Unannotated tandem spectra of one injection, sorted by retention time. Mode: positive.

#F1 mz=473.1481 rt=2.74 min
409.1749 14
410.1771 3
417.0858 12
418.0886 2
473.1459 100

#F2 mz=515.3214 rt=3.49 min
512.3217 13
512.8259 9
515.3176 100

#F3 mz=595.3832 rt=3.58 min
301.1400 21
302.1467 4
509.2756 4
595.3792 100

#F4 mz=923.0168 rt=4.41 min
453.9576 8
545.9655 7
565.9695 11
677.9730 26
789.9886 56
790.9999 18
923.0112 100

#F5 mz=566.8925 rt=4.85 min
158.9568 5
226.9495 43
277.1770 100
278.1809 14
327.1602 47
328.1612 9

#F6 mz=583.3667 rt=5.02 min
311.2973 3
368.3508 8
369.3534 4
401.1997 2
415.1850 3
583.3636 100

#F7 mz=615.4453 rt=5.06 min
329.2440 100
330.2476 35
575.1777 7
576.1821 5
615.4407 10

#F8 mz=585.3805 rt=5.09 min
311.2967 4
312.2963 5
368.3565 13
369.3488 5
582.4835 4
583.3641 66
585.3777 100

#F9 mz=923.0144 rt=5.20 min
226.9536 21
565.9587 14
677.9736 29
789.9924 52
923.0147 100

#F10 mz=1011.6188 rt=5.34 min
226.9473 5
1009.6023 6
1011.6154 100

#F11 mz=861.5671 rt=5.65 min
259.1309 18
260.1401 10
492.2656 10
493.2745 30
494.2744 13
511.2803 13
539.3472 11
549.3328 82
550.3398 70
551.3468 22
567.3425 56
568.3494 31
569.3533 10
606.4075 9
607.4080 15
609.3914 41
610.3936 16
623.4078 61
624.4131 100
625.4184 46
641.4177 60
642.4246 21
753.4852 8
754.4926 19
755.4890 13
787.4895 19
788.4969 9
861.5667 12

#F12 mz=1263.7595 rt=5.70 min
362.9265 4
427.2412 4
430.9126 4
447.9134 4
703.4083 6
719.4228 4
735.4213 5
749.4105 6
789.4517 8
790.4484 4
937.5393 6
938.5445 6
953.5483 5
954.5488 8
993.6078 5
994.6177 5
1010.6028 5
1026.5990 4
1157.6809 5
1189.6812 8
1190.6746 10
1197.7626 17
1198.7643 14
1199.7502 8
1230.7518 28
1231.7673 23
1232.7606 16
1263.7527 100

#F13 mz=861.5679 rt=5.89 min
259.1367 2
609.3861 5
624.4194 2
747.4261 2
749.4352 4
759.4976 17
760.4990 9
761.5057 4
786.4826 5
787.4912 100
788.4956 62
789.4973 19
790.5085 3
805.4977 9
843.5511 5
844.5566 5
845.5651 3
861.5695 11

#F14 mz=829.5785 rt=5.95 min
216.9258 1
226.9506 2
352.8940 2
829.5742 100

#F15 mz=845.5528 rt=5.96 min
362.9268 4
845.5485 100

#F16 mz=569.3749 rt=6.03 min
158.9621 38
226.9517 100
227.9499 18

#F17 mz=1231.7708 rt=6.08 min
259.1709 2
427.2413 2
703.4187 8
704.4221 4
718.4517 3
719.4351 2
733.4222 3
734.4276 2
937.5582 4
938.5643 3
954.5447 3
980.5975 3
993.6030 4
994.6155 7
995.6114 4
1117.6285 2
1118.6310 2
1156.7009 4
1157.6954 11
1158.6921 9
1159.7073 3
1175.6924 2
1198.7671 29
1199.7695 19
1200.7717 7
1201.7826 2
1213.7582 2
1231.7644 100

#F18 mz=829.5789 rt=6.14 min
226.9537 7
352.8942 6
387.2649 5
535.3501 13
536.3623 8
552.3558 6
553.3467 5
591.4161 57
592.4213 43
593.4272 16
609.4276 16
610.4228 11
687.4318 9
715.4423 8
716.4371 13
717.4460 19
718.4530 4
726.5118 8
727.5100 9
754.4954 13
755.5004 100
756.5060 43
757.5047 15
773.5068 11
774.5109 7
811.5557 10
829.5688 26

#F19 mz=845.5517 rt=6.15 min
226.9539 5
362.9229 5
568.3328 6
569.4406 7
570.4386 6
607.3902 11
608.3979 100
609.4023 36
610.4011 9
611.3979 9
625.4145 6
640.3846 18
641.3991 6
845.5640 5

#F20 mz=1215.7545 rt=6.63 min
226.9529 3
362.9290 3
430.9161 2
1159.7013 4
1160.7057 3
1161.7023 2
1215.7468 100

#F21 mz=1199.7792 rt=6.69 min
921.5932 2
1197.7606 3
1199.7733 100

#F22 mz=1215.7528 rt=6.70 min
226.9507 2
430.9156 2
1215.7467 100

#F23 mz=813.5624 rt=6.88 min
226.9514 2
757.5118 3
813.5557 100

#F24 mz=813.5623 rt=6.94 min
226.9517 2
362.9232 1
508.4834 2
813.5560 100

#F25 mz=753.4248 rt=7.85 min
685.4367 100
686.4380 52
687.4379 11

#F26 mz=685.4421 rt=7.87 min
685.4392 100

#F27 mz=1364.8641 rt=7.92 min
362.9268 3
430.9100 5
701.4083 100
702.4139 51
703.4111 14

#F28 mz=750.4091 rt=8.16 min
653.3188 3
693.3535 10
694.3514 5
695.3514 4
696.3436 2
709.3807 100
710.3822 52
711.3795 45
712.3834 13

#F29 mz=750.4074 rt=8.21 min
653.3182 3
654.3246 2
693.3497 9
694.3520 5
695.3538 6
709.3793 100
710.3811 49
711.3792 47
712.3841 12

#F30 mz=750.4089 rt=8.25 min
653.3319 3
693.3527 11
694.3522 6
709.3803 100
710.3818 45
711.3818 48
712.3828 14

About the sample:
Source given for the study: Actinobacterial Strains
Acquired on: Bruker micrOTOF-QIII
Preparation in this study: Bacterial strain extracts analysed by LC-MS on a Bruker micrOTOF-QIII.
Sample: strain: CNR412; material: fine sand; method: Bruker micrOTOF-QIII
Study: Extracts and Metadata of 1000 Marine Actinobacterial Strains
